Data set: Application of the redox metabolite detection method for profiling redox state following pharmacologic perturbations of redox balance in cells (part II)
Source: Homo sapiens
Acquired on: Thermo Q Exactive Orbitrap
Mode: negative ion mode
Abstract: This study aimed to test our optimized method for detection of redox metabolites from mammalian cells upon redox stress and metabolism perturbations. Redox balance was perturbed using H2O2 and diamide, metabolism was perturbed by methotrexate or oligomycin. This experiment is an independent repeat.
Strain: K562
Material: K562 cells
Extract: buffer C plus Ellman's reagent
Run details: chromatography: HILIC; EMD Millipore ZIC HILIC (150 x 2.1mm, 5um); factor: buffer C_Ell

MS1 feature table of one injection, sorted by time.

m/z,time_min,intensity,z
198.002,12.46,1.2e5,-
213.002,12.46,1.1e5,-
297.883,12.46,7.6e4,-
369.000,12.49,3.5e5,1
131.083,12.49,2.7e5,-
304.079,12.49,2.7e5,1
94.993,12.49,1.5e5,-
286.920,12.53,2.1e5,-
244.998,12.53,1.4e5,-
176.936,12.53,9.6e4,-
122.968,12.53,7.8e4,-
458.949,12.57,1.6e5,-
197.910,12.57,1.4e5,-
264.161,12.57,1.3e5,-
288.918,12.57,1.2e5,-
112.988,12.57,1.1e5,-
332.961,12.57,1.0e5,-
223.029,12.57,8.6e4,-
263.475,12.57,6.3e4,-
247.010,12.57,6.3e4,-
143.108,12.60,6.5e5,-
73.030,12.60,4.8e5,-
310.979,12.60,1.5e5,-
252.462,12.60,7.0e4,-
281.969,12.60,6.6e4,-
339.928,12.62,1.5e5,-
422.088,12.64,5.2e5,1
227.202,12.64,2.7e5,-
415.922,12.64,1.6e5,-
297.912,12.64,1.6e5,-
325.933,12.64,1.0e5,-
578.909,12.64,9.2e4,-
293.937,12.64,9.0e4,-
154.995,12.68,4.7e5,-
154.003,12.68,4.5e5,-
259.961,12.68,2.4e5,-
433.979,12.68,1.4e5,-
235.171,12.68,1.2e5,-
444.070,12.68,1.2e5,-
306.986,12.68,1.2e5,-
636.887,12.68,9.6e4,-
419.966,12.70,3.3e5,-
198.017,12.71,6.9e5,-
98.490,12.71,6.7e5,-
152.997,12.71,2.7e5,-
420.958,12.71,2.4e5,1
633.925,12.71,1.9e5,-
317.937,12.71,1.4e5,-
652.865,12.71,1.3e5,-
253.218,12.71,1.2e5,-
135.986,12.75,9.1e5,-
136.994,12.75,7.4e5,-
317.946,12.75,7.3e5,-
138.986,12.75,3.9e5,-
168.984,12.75,3.4e5,-
283.264,12.75,2.6e5,-
639.942,12.75,2.3e5,1
275.964,12.75,2.0e5,-
233.155,12.75,1.8e5,-
538.922,12.75,1.6e5,-
399.010,12.75,1.4e5,-
198.061,12.78,8.3e5,-
197.910,12.78,7.4e5,-
200.994,12.78,3.9e5,-
440.945,12.78,2.7e5,-
253.944,12.78,2.5e5,-
99.009,12.78,2.5e5,-
226.018,12.78,1.7e5,-
409.076,12.78,1.4e5,-
492.867,12.78,1.1e5,-
213.982,12.82,7.9e5,-
460.901,12.82,7.4e5,1
125.995,12.82,4.8e5,-
138.020,12.82,3.4e5,-
167.989,12.82,3.1e5,-
411.997,12.82,1.6e5,-
318.949,12.82,1.4e5,-
251.962,12.82,1.3e5,-
532.905,12.82,1.3e5,1
235.943,12.82,1.2e5,-
169.992,12.86,7.8e5,-
221.964,12.86,1.4e5,-
437.906,12.86,1.2e5,-
223.028,12.86,1.1e5,-
336.887,12.86,1.0e5,-
236.125,12.86,9.8e4,-
504.946,12.86,9.5e4,-
237.967,12.86,9.4e4,-
339.201,12.86,8.7e4,-
281.969,12.86,8.7e4,-
367.053,12.86,7.7e4,-
396.962,12.86,7.0e4,-
129.019,12.89,6.3e5,-
337.042,12.89,2.0e5,1
459.906,12.89,1.9e5,-
504.930,12.89,1.6e5,-
115.040,12.89,1.4e5,-
264.161,12.89,1.3e5,-
339.928,12.89,1.3e5,-
293.937,12.89,1.1e5,-
641.939,12.89,9.7e4,-
396.001,12.89,7.4e4,-
80.965,12.93,2.7e5,-
81.046,12.93,1.2e5,-
257.966,12.93,7.8e4,-
359.908,12.93,6.1e4,-
209.031,12.96,2.2e5,-
101.061,12.96,1.8e5,-
75.009,12.96,1.6e5,-
171.103,12.96,1.2e5,-
251.470,12.96,9.3e4,-
565.934,12.96,8.4e4,-
161.009,12.96,6.7e4,-
92.022,12.96,6.4e4,-
294.994,12.96,6.0e4,-
698.991,12.98,1.0e5,-
601.011,13.00,3.9e5,1
101.024,13.00,2.1e5,-
117.019,13.00,2.0e5,-
227.202,13.00,1.6e5,-
193.024,13.00,1.6e5,-
543.969,13.00,1.5e5,-
212.003,13.00,1.5e5,-
168.082,13.00,1.4e5,-
74.991,13.00,1.2e5,-
182.010,13.00,1.2e5,-
113.025,13.00,1.1e5,-
112.988,13.00,1.0e5,-
161.046,13.00,1.0e5,-
130.087,13.00,8.3e4,-
135.045,13.00,8.3e4,-
371.067,13.00,8.0e4,-
402.996,13.02,1.6e5,1
78.959,13.04,2.4e5,-
271.473,13.04,2.2e5,2
286.920,13.04,2.0e5,-
118.952,13.04,1.5e5,-
622.994,13.04,1.2e5,1
545.951,13.04,1.1e5,1
172.025,13.04,1.0e5,-
105.019,13.04,1.0e5,-
197.955,13.04,1.0e5,-
288.918,13.04,9.5e4,-
720.972,13.04,7.5e4,-
641.939,13.04,6.8e4,-
442.018,13.06,1.9e5,-
216.015,13.07,3.2e5,-
116.983,13.11,5.3e5,-
543.950,13.11,5.2e5,1
386.034,13.11,1.8e5,1
559.932,13.11,1.5e5,-
125.025,13.11,1.0e5,-
523.988,13.11,8.7e4,-
205.160,13.11,8.2e4,-
641.944,13.11,7.8e4,-
323.029,13.11,6.4e4,-
361.042,13.15,3.5e5,1
226.030,13.15,1.7e5,-
194.947,13.15,8.7e4,-
158.127,13.15,7.2e4,-
581.914,13.15,6.3e4,-
121.030,13.18,8.2e5,-
453.067,13.18,3.0e5,1
94.981,13.22,8.9e5,-
174.947,13.22,6.2e4,-
187.098,13.22,5.9e4,-
224.916,13.26,1.2e5,-
349.042,13.26,9.9e4,1
240.054,13.26,9.6e4,-
235.171,13.26,9.0e4,1
158.944,13.29,1.4e5,-
192.920,13.29,1.0e5,-
260.893,13.29,7.0e4,-
220.900,13.29,6.4e4,-
185.155,13.29,6.1e4,-
189.004,13.33,6.2e5,1
198.004,13.33,2.5e5,-
154.015,13.33,1.1e5,-
295.886,13.33,1.0e5,-
152.927,13.33,9.6e4,-
297.883,13.33,8.0e4,-
130.051,13.37,6.0e4,-
156.943,13.40,1.5e5,-
78.959,13.44,2.1e5,-
153.067,13.44,1.8e5,-
188.940,13.44,1.3e5,-
122.968,13.47,1.6e5,-
90.971,13.51,2.9e5,-
313.186,13.51,1.4e5,1
264.952,13.51,1.2e5,-
112.988,13.51,1.0e5,-
385.017,13.51,6.2e4,-
94.981,13.55,9.4e5,-
265.057,13.55,2.2e5,1
187.966,13.55,1.5e5,-
185.091,13.55,9.1e4,-
219.066,13.55,8.7e4,-
143.976,13.55,6.0e4,-
347.026,13.58,3.5e5,1
223.088,13.58,8.6e4,-
